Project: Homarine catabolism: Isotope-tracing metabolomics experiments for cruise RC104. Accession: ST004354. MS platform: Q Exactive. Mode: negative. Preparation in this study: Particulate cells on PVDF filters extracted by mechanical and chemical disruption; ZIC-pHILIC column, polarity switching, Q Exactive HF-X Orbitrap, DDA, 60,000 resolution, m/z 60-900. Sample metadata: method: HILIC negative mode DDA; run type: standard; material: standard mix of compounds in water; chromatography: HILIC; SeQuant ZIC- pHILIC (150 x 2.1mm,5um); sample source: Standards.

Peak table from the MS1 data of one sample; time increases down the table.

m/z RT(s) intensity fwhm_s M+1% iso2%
311.169 354 4.0e4 13 - -
101.052 354 2.9e4 17 - -
124.000 354 2.7e4 12 - -
238.127 355 3.5e4 18 - -
101.118 356 9.0e4 8 - -
100.929 356 6.9e4 10 - -
63.999 356 5.7e4 40 - -
100.975 357 4.8e4 18 - -
61.010 357 3.5e4 11 - -
80.964 358 5.3e4 85 - -
88.039 358 5.0e4 13 - -
211.912 358 4.7e4 23 - -
292.192 358 3.5e4 4 - -
171.138 359 4.6e4 39 - -
123.901 359 4.1e4 5 - -
101.034 360 8.0e4 20 - -
473.282 360 6.1e4 17 - -
92.049 360 3.0e4 8 - -
212.237 361 4.8e4 22 - -
101.059 365 8.2e4 11 - -
100.929 365 5.5e4 40 - -
144.974 367 8.6e4 332 - -
96.984 367 3.9e4 6 - -
104.031 369 7.8e4 40 - -
154.086 370 7.6e4 79 - -
103.039 370 5.1e4 13 - -
227.201 370 3.6e4 7 - -
118.050 371 6.8e4 7 - -
228.932 371 5.4e4 44 - -
129.091 371 4.7e4 11 - -
215.009 372 6.9e4 7 - -
61.026 372 5.7e4 33 - -
101.059 376 8.4e4 11 - -
101.071 376 4.8e4 9 - -
88.039 376 3.5e4 8 - -
203.056 377 8.6e4 20 - -
123.901 377 5.1e4 14 - -
336.327 379 4.1e4 15 - -
78.918 380 3.2e4 7 - -
138.019 380 3.2e4 7 - -
82.029 385 8.8e4 4 - -
118.050 385 7.2e4 22 - -
71.013 385 7.1e4 55 - -
123.005 386 6.4e4 39 - -
129.091 386 4.5e4 25 - -
168.049 386 4.4e4 9 - -
101.059 388 8.0e4 7 - -
61.002 389 5.3e4 36 - -
61.005 389 4.6e4 18 - -
61.003 390 3.7e4 9 - -
80.916 391 6.0e4 13 - -
63.999 391 5.7e4 41 - -
211.912 391 5.7e4 13 - -
206.163 391 3.4e4 35 - -
362.107 392 4.4e4 10 - -
143.107 393 7.3e4 64 - -
121.028 393 4.9e4 25 - -
124.000 393 3.8e4 11 - -
86.023 394 6.9e4 10 - -
169.097 394 4.8e4 25 - -
212.017 394 3.8e4 16 - -
211.280 395 5.5e4 31 - -
167.057 395 3.5e4 22 - -
117.054 396 7.2e4 41 - -
212.874 397 5.9e4 30 - -
305.124 397 4.2e4 30 - -
61.026 397 4.2e4 16 - -
96.984 397 3.2e4 21 - -
61.026 400 3.7e4 24 - -
100.976 400 3.6e4 13 - -
92.049 400 3.0e4 14 - -
129.055 400 2.9e4 6 - -
97.039 401 4.5e4 8 - -
336.327 401 4.1e4 16 - -
101.095 401 2.8e4 13 - -
92.024 403 8.6e4 4 - -
131.035 403 5.8e4 7 - -
165.022 403 5.6e4 10 - -
212.017 403 3.9e4 19 - -
123.055 403 2.6e4 9 - -
211.912 404 5.9e4 10 - -
212.237 404 5.3e4 37 - -
204.913 404 2.6e4 11 - -
133.032 405 3.1e4 19 - -
473.282 407 2.8e4 18 - -
246.930 407 2.5e4 13 - -
101.039 408 9.1e4 14 - -
319.104 409 3.3e4 14 - -
98.966 409 2.9e4 12 - -
103.030 410 5.9e4 19 - -
138.019 411 3.3e4 53 - -
101.037 411 2.7e4 33 - -
283.632 411 2.6e4 6 - -
228.070 411 2.4e4 27 - -
124.000 412 3.5e4 7 - -
188.092 413 2.2e4 13 - -
180.957 416 4.0e4 34 - -
171.138 416 3.6e4 65 - -
212.131 416 3.1e4 27 - -
75.993 416 2.4e4 9 - -
